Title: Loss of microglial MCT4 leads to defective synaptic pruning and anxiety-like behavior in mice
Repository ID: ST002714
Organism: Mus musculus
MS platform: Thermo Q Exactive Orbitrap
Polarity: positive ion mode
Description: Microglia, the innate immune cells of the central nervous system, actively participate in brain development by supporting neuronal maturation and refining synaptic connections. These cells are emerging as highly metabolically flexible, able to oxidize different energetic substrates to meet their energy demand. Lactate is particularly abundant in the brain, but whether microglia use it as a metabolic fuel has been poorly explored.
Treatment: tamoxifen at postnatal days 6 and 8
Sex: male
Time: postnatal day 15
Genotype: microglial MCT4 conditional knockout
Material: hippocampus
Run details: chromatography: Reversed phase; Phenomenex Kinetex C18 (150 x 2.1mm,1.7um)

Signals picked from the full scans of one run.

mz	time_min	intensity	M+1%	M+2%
130.087	0.61	7.1e6	5	-
84.081	0.61	2.1e6	-	-
114.061	0.61	1.9e6	-	-
227.114	0.61	8.4e5	-	-
188.176	0.61	7.1e5	11	-
156.077	0.62	9.1e6	6	-
112.555	0.62	1.6e6	-	-
121.069	0.62	1.5e6	-	-
169.095	0.62	9.6e5	-	-
123.594	0.62	8.1e5	-	-
175.119	0.62	5.0e6	7	-
320.869	0.62	1.1e6	-	-
207.051	0.62	9.8e5	-	-
178.059	0.62	6.4e5	-	-
216.015	0.62	6.3e5	-	-
242.926	0.63	5.6e6	3	7
189.160	0.63	4.2e6	9	-
90.977	0.63	3.6e6	-	-
394.874	0.63	1.8e6	-	-
226.952	0.63	1.5e6	-	-
462.862	0.63	1.1e6	-	-
546.823	0.63	1.0e6	-	-
336.843	0.63	7.6e5	-	-
158.964	0.63	7.5e5	-	-
310.913	0.63	7.1e5	-	-
378.901	0.63	6.4e5	-	-
122.925	0.63	4.3e7	1	15
274.873	0.63	1.9e7	-	-
258.899	0.63	1.2e7	3	14
290.847	0.63	1.1e7	-	-
206.886	0.63	7.7e6	-	-
190.912	0.63	7.6e6	-	-
426.822	0.63	4.5e6	-	-
342.861	0.63	4.3e6	-	-
276.872	0.63	4.0e6	-	-
358.835	0.63	3.7e6	-	-
106.951	0.63	3.6e6	-	-
494.810	0.63	3.6e6	-	-
410.848	0.63	3.5e6	-	-
510.784	0.63	3.3e6	-	-
292.845	0.63	3.2e6	-	-
442.796	0.63	2.6e6	-	-
478.836	0.63	2.5e6	-	-
326.887	0.63	2.4e6	-	-
578.771	0.63	1.9e6	-	-
208.884	0.63	1.7e6	-	-
174.938	0.63	1.7e6	-	-
562.797	0.63	1.7e6	-	-
526.758	0.63	1.7e6	-	-
84.911	0.63	1.3e6	-	-
428.820	0.63	1.2e6	-	-
192.910	0.63	1.1e6	-	-
630.785	0.63	1.0e6	-	-
496.808	0.63	9.5e5	-	-
344.859	0.63	8.0e5	-	-
412.846	0.63	7.6e5	-	-
79.990	0.63	6.9e5	-	-
201.934	0.64	9.1e6	-	-
207.015	0.64	3.7e6	-	-
219.027	0.64	1.5e6	-	-
86.060	0.64	1.3e6	-	-
203.932	0.64	1.1e6	-	-
104.107	0.65	1.6e8	6	-
185.032	0.65	2.1e7	5	7
163.978	0.65	1.9e7	-	-
106.050	0.65	1.0e7	-	-
169.059	0.65	1.0e7	5	-
84.045	0.65	8.4e6	7	-
185.960	0.65	7.1e6	-	-
76.039	0.65	5.0e6	-	-
222.029	0.65	3.9e6	-	-
169.986	0.65	2.7e6	-	-
206.055	0.65	2.0e6	-	-
179.982	0.65	1.8e6	-	-
203.053	0.65	1.7e6	-	-
296.066	0.65	1.6e6	-	-
151.048	0.65	1.2e6	-	-
310.974	0.65	7.0e5	-	-
152.032	0.65	6.8e5	-	-
451.963	0.65	6.7e5	-	-
289.023	0.65	6.3e5	-	-
104.071	0.65	1.6e8	4	-
130.050	0.65	1.5e8	5	-
147.077	0.65	1.4e8	5	-
184.073	0.65	3.2e7	5	-
134.045	0.65	1.5e7	4	-
120.066	0.65	1.1e7	-	-
258.110	0.65	3.3e6	-	-
398.033	0.65	2.4e6	-	-
69.034	0.65	2.4e6	-	-
88.039	0.65	2.3e6	-	-
137.071	0.65	2.3e6	-	-
539.022	0.65	1.9e6	-	-
414.008	0.65	1.6e6	-	-
523.048	0.65	1.5e6	-	-
293.145	0.65	1.4e6	-	-
101.071	0.65	1.4e6	-	-
159.077	0.65	1.4e6	-	-
131.501	0.65	1.3e6	-	-
88.048	0.65	1.2e6	-	-
87.063	0.65	1.1e6	-	-
273.018	0.65	1.0e6	-	-
435.989	0.65	9.6e5	-	-
522.120	0.65	8.3e5	-	-
171.077	0.65	8.2e5	-	-
150.000	0.65	7.3e5	-	-
429.971	0.65	7.0e5	-	-
80.050	0.65	6.4e5	-	-
148.061	0.66	2.1e8	5	1
162.113	0.66	7.0e7	6	-
126.022	0.66	5.5e7	2	4
102.055	0.66	8.9e6	-	-
142.027	0.66	5.0e6	-	-
273.075	0.66	3.8e6	11	-
523.104	0.66	3.8e6	-	-
251.037	0.66	2.9e6	-	-
186.016	0.66	1.7e6	-	-
176.103	0.66	1.6e6	-	-
118.061	0.66	1.6e6	-	-
648.119	0.66	1.2e6	-	-
267.041	0.66	1.2e6	-	-
259.059	0.66	1.1e6	-	-
517.070	0.66	8.7e5	-	-
398.090	0.66	8.0e5	-	-
149.058	0.66	7.5e5	-	-
140.506	0.66	7.0e5	-	-
110.027	0.66	6.3e5	-	-
90.055	0.66	2.6e7	3	-
129.066	0.66	4.9e6	-	-
170.042	0.66	1.5e6	-	-
157.061	0.66	6.8e5	-	-
191.103	0.66	6.6e5	-	-
74.024	0.66	6.3e5	-	-
132.077	0.67	3.1e9	0	-
133.080	0.67	1.4e8	1	-
133.074	0.67	3.2e7	4	-
263.146	0.67	1.3e7	9	-
114.066	0.67	1.1e7	4	-
170.033	0.67	6.2e6	-	-
86.060	0.67	6.0e6	-	-
154.059	0.67	4.1e6	-	-
74.060	0.67	3.5e6	-	-
249.156	0.67	3.1e6	-	-
220.968	0.67	2.1e6	-	-
136.049	0.67	2.0e6	-	-
87.079	0.67	1.5e6	-	-
122.027	0.67	1.1e6	-	-
324.059	0.67	7.4e5	-	-
115.050	0.67	6.7e5	-	-
140.507	0.67	6.3e5	-	-
116.071	0.68	2.7e7	4	-
70.065	0.68	1.5e6	-	-
147.121	0.68	9.7e5	-	-
244.093	0.68	3.1e6	-	-
112.051	0.68	1.8e6	-	-
386.026	0.68	7.0e5	-	-
348.070	0.69	1.9e7	11	2
74.097	0.69	3.9e6	-	-
247.042	0.69	2.6e6	-	-
370.052	0.69	1.0e6	-	-
277.103	0.70	2.4e6	10	-
136.062	0.70	1.6e6	-	-
364.065	0.70	1.5e6	12	-
217.130	0.70	7.8e5	-	-
231.170	0.70	6.9e5	-	-
242.087	0.70	6.4e5	-	-
308.091	0.70	1.2e8	11	4
137.046	0.70	7.5e7	5	3
123.055	0.70	4.8e7	-	-
204.123	0.70	4.7e7	9	-
160.133	0.70	2.9e7	7	-
118.086	0.70	1.7e7	5	-
83.060	0.70	1.2e7	-	-
182.081	0.70	1.1e7	-	-
150.059	0.70	7.0e6	-	-
269.088	0.70	6.5e6	-	-
330.073	0.70	6.2e6	-	-
349.055	0.70	6.0e6	14	2
177.040	0.70	4.8e6	-	-
72.081	0.70	4.4e6	-	-
84.044	0.70	3.9e6	-	-
146.093	0.70	3.8e6	-	-
346.047	0.70	3.4e6	-	-
241.155	0.70	3.4e6	-	-
136.076	0.70	2.6e6	9	-
165.055	0.70	2.2e6	-	-
268.104	0.70	2.0e6	-	-
133.032	0.70	2.0e6	-	-
194.118	0.70	1.8e6	-	-
146.027	0.70	1.8e6	-	-
307.044	0.70	1.6e6	-	-
248.149	0.70	1.6e6	-	-
159.028	0.70	1.2e6	-	-
130.087	0.70	1.2e6	-	-
229.155	0.70	1.0e6	-	-
162.076	0.70	9.8e5	-	-
113.035	0.70	9.4e5	-	-
119.049	0.70	8.7e5	-	-
433.106	0.70	8.3e5	-	-
129.018	0.70	7.8e5	-	-
